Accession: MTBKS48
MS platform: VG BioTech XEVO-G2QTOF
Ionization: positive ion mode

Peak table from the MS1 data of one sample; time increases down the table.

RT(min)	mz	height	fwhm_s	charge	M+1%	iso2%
4.63	648.124	7.2e2	0	-	-	-
4.63	703.249	3.9e2	2	-	-	-
4.63	265.111	4.0e2	1	-	-	-
4.63	189.094	3.9e2	1	-	-	-
4.63	130.967	7.6e2	2	-	-	-
4.63	355.118	5.6e2	3	-	-	-
4.63	191.141	5.0e2	1	-	-	-
4.64	557.160	4.4e2	0	-	-	-
4.64	265.106	4.2e2	1	-	-	-
4.64	169.974	4.1e2	1	-	-	-
4.64	701.216	4.3e2	2	-	-	-
4.64	169.981	6.3e2	1	-	-	-
4.64	346.222	4.6e2	2	-	-	-
4.65	179.107	5.1e2	1	-	-	-
4.65	557.177	5.7e2	1	-	-	-
4.65	175.039	4.8e2	2	-	-	-
4.66	127.039	4.4e2	4	-	-	-
4.66	466.106	6.1e2	1	-	-	-
4.66	557.155	8.3e2	1	-	-	-
4.66	559.146	5.5e2	1	-	-	-
4.66	346.228	4.1e2	1	-	-	-
4.66	631.146	7.2e2	2	-	-	-
4.66	1203.400	4.8e2	2	-	-	-
4.66	648.136	4.5e2	2	1	28	-
4.66	1223.328	4.4e2	1	-	-	-
4.67	192.066	6.7e2	2	1	11	-
4.67	182.986	6.7e2	6	-	-	-
4.67	1202.396	7.5e2	2	-	-	-
4.67	466.098	7.2e2	2	-	-	-
4.67	558.170	3.6e2	2	-	-	-
4.68	559.147	3.7e2	2	1	37	-
4.68	369.116	3.8e2	2	-	-	-
4.71	647.110	6.4e2	2	-	-	-
4.71	182.984	5.9e2	2	-	-	-
4.71	647.141	4.8e2	2	1	47	-
4.71	648.127	3.6e2	2	-	-	-
4.72	192.143	3.5e2	1	-	-	-
4.72	124.113	5.6e2	1	-	-	-
4.72	176.149	4.3e2	1	-	-	-
4.73	205.127	4.5e2	1	-	-	-
4.74	205.122	3.6e2	3	-	-	-
4.74	576.184	5.6e2	2	-	-	-
4.74	182.986	5.5e2	2	-	-	-
4.75	934.334	3.4e2	1	-	-	-
4.75	748.264	4.0e2	1	1	35	-
4.76	648.143	3.8e2	1	-	-	-
4.76	154.991	6.6e2	1	-	-	-
4.76	748.271	4.7e2	1	-	-	-
4.76	182.984	5.5e2	1	-	-	-
4.77	748.255	6.3e2	1	1	30	-
4.78	575.168	9.7e2	1	-	-	-
4.78	171.994	4.7e2	2	-	-	-
4.78	209.082	3.5e2	1	-	-	-
4.78	182.987	6.0e2	3	-	-	-
4.79	199.987	3.4e2	2	-	-	-
4.79	575.185	8.5e2	1	1	51	-
4.79	182.982	4.5e2	1	-	-	-
4.81	647.130	8.8e2	1	1	40	-
4.81	110.020	5.4e2	3	-	-	-
4.81	112.018	3.8e2	1	-	-	-
4.82	128.951	5.9e2	5	-	-	-
4.83	576.176	3.7e2	0	-	-	-
4.83	110.020	4.0e2	3	-	-	-
4.84	191.144	9.0e2	2	-	-	-
4.84	647.125	7.4e2	1	-	-	-
4.84	163.112	4.1e2	2	-	-	-
4.84	133.100	4.0e2	1	-	-	-
4.85	169.978	7.7e2	2	-	-	-
4.85	147.048	5.9e2	2	-	-	-
4.85	209.155	4.2e2	1	-	-	-
4.86	182.984	6.6e2	1	-	-	-
4.86	133.102	3.6e2	2	-	-	-
4.86	647.131	7.5e2	3	-	-	-
4.86	209.150	3.5e2	1	-	-	-
4.87	647.116	5.7e2	2	-	-	-
4.87	154.990	5.8e2	9	-	-	-
4.87	110.022	4.6e2	1	-	-	-
4.87	111.021	5.5e2	5	-	-	-
4.88	208.068	5.0e2	1	-	-	-
4.88	171.996	3.5e2	1	-	-	-
4.88	154.992	6.3e2	1	-	-	-
4.89	631.145	5.3e2	2	-	-	-
4.89	182.988	4.2e2	1	-	-	-
4.89	141.959	3.5e2	1	-	-	-
4.90	593.189	3.4e2	0	-	-	-
4.91	592.178	7.7e2	3	1	37	21
4.91	335.062	6.5e2	2	1	24	-
4.91	182.984	6.1e2	0	-	-	-
4.91	686.267	3.4e2	1	-	-	-
4.91	686.239	8.2e2	1	-	-	-
4.91	209.155	4.9e2	0	-	-	-
4.91	368.099	4.2e2	1	-	-	-
4.91	127.037	4.2e2	1	-	-	-
4.91	291.087	4.4e2	1	-	-	-
4.92	175.040	5.5e2	3	-	-	-
4.92	319.054	5.4e2	2	-	-	-
4.92	182.988	3.7e2	1	-	-	-
4.92	646.097	3.9e2	1	-	-	-
4.92	240.083	8.3e2	2	-	-	-
4.92	368.111	8.0e2	3	-	-	-
4.92	809.338	3.9e2	2	-	-	-
4.92	648.126	3.6e2	2	1	34	-
4.92	686.246	7.0e2	1	-	-	-
4.92	647.111	6.8e2	2	-	-	-
4.92	225.073	5.2e2	1	-	-	-
4.92	793.329	4.6e2	1	-	-	-
4.92	169.982	4.3e2	1	-	-	-
4.92	371.124	6.1e2	3	-	-	-
4.92	291.083	4.9e2	1	-	-	-
4.92	111.018	3.7e2	2	-	-	-
4.93	191.144	1.0e3	4	-	-	-
4.93	182.985	5.9e2	1	-	-	-
4.93	457.202	3.5e2	1	-	-	-
4.93	646.105	3.9e2	0	-	-	-
4.93	809.328	3.8e2	1	1	59	-
4.93	231.053	3.5e2	3	-	-	-
4.93	224.109	7.3e2	3	-	-	-
4.94	127.041	4.8e2	1	-	-	-
4.94	209.154	9.5e2	1	-	-	-
4.94	647.136	5.0e2	3	-	-	-
4.94	631.147	3.9e2	1	-	-	-
4.94	335.066	4.7e2	1	-	-	-
4.95	169.977	8.4e2	5	-	-	-
4.95	317.054	4.7e2	3	-	-	-
4.95	207.141	3.8e2	3	-	-	-
4.95	227.161	3.4e2	1	-	-	-
4.95	184.100	3.6e2	2	-	-	-
4.96	575.179	8.5e2	5	-	-	-
4.96	335.062	5.4e2	2	-	-	-
4.97	209.156	5.5e2	2	-	-	-
4.97	110.020	6.8e2	0	-	-	-
4.97	575.188	5.3e2	1	-	-	-
4.97	171.989	3.4e2	2	-	-	-
4.98	647.114	4.9e2	1	-	-	-
4.99	575.170	6.7e2	1	-	-	-
4.99	133.100	3.9e2	1	-	-	-
5.00	192.146	3.4e2	2	-	-	-
5.00	335.067	3.6e2	1	-	-	-
5.00	133.102	7.6e2	2	-	-	-
5.00	439.195	4.9e2	2	-	-	-
5.01	127.039	3.7e2	2	-	-	-
5.01	171.996	5.4e2	1	-	-	-
5.01	439.202	5.1e2	1	-	-	-
5.01	182.989	4.8e2	1	-	-	-
5.02	202.129	4.0e2	1	-	-	-
5.03	576.173	3.4e2	1	-	-	-
5.03	575.179	7.9e2	1	-	-	-
5.04	575.171	6.0e2	2	-	-	-
5.05	575.189	5.3e2	1	-	-	-
5.05	647.136	4.4e2	1	-	-	-
5.05	111.021	5.2e2	1	-	-	-
5.06	207.139	4.2e2	2	-	-	-
5.06	737.310	4.0e2	1	-	-	-
5.07	225.148	4.1e2	2	1	22	-
5.08	736.312	6.1e2	3	-	-	-
5.08	169.981	5.7e2	1	-	-	-
5.08	635.276	5.4e2	1	-	-	-
5.08	575.179	8.5e2	8	-	-	-
5.08	128.054	6.1e2	2	-	-	-
5.09	635.268	6.4e2	1	1	56	12
5.09	317.057	3.5e2	1	-	-	-
5.09	512.202	3.9e2	2	-	-	-
5.09	573.268	3.4e2	1	-	-	-
5.09	369.116	9.9e2	0	-	-	-
5.10	192.056	6.3e2	1	-	-	-
5.10	635.277	4.3e2	2	-	-	-
5.10	127.040	4.2e2	4	-	-	-
5.11	317.052	3.7e2	1	-	-	-
5.11	635.267	3.5e2	1	-	-	-
5.12	171.149	6.0e2	2	-	-	-
5.12	169.978	7.9e2	9	-	-	-
5.12	335.065	4.5e2	3	-	-	-
5.12	325.111	9.0e2	1	-	-	-
5.12	488.129	3.7e2	1	-	-	-
5.13	182.985	4.8e2	1	-	-	-
5.13	355.121	6.1e2	2	-	-	-
5.13	337.107	6.8e2	3	-	-	-
5.14	169.981	6.3e2	1	-	-	-
5.14	337.114	5.1e2	1	-	-	-
5.15	182.988	5.4e2	1	-	-	-
5.15	110.021	5.4e2	2	-	-	-
5.15	576.177	4.4e2	1	-	-	-
5.17	205.122	3.4e2	1	-	-	-
5.17	191.145	3.9e2	1	-	-	-
5.18	182.985	5.1e2	6	-	-	-
5.18	575.183	8.1e2	1	-	-	-
5.18	171.994	3.7e2	2	-	-	-
5.18	647.125	4.2e2	6	-	-	-
5.19	111.021	6.7e2	3	-	-	-
5.19	336.105	3.7e2	1	-	-	-
5.19	152.017	5.1e2	3	-	-	-
5.22	169.977	8.1e2	14	-	-	-
5.23	305.091	5.6e2	2	-	-	-
5.23	374.064	3.4e2	3	-	-	-
5.23	335.103	4.9e2	2	-	-	-
5.23	304.083	5.1e2	2	-	-	-
5.23	130.066	5.0e2	2	-	-	-
5.23	191.146	5.1e2	2	-	-	-
5.24	130.050	3.5e2	1	-	-	-
5.24	305.248	3.5e2	1	-	-	-
